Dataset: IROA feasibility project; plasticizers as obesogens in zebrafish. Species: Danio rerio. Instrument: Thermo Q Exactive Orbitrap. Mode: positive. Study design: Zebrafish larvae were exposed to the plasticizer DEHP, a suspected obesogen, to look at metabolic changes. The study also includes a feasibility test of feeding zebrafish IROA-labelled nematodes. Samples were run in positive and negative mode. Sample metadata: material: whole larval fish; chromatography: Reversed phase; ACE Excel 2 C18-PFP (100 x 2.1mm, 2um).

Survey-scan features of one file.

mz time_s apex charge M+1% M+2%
149.132 1035 8.0e4 - - -
94.077 1035 5.4e4 - - -
135.038 1036 1.7e5 - - -
123.043 1036 9.0e4 - - -
94.028 1036 5.7e4 - - -
120.022 1036 4.0e4 - - -
84.068 1036 2.6e5 - - -
91.029 1036 2.6e5 - - -
94.077 1036 5.0e4 - - -
85.019 1038 5.0e4 - - -
86.024 1039 1.6e5 - - -
135.035 1039 9.3e4 - - -
85.035 1040 5.5e4 - - -
86.037 1042 6.1e4 - - -
86.024 1043 2.4e5 - - -
85.020 1046 4.1e4 - - -
85.061 1047 4.8e4 - - -
70.029 1049 7.1e4 - - -
85.035 1049 4.8e4 - - -
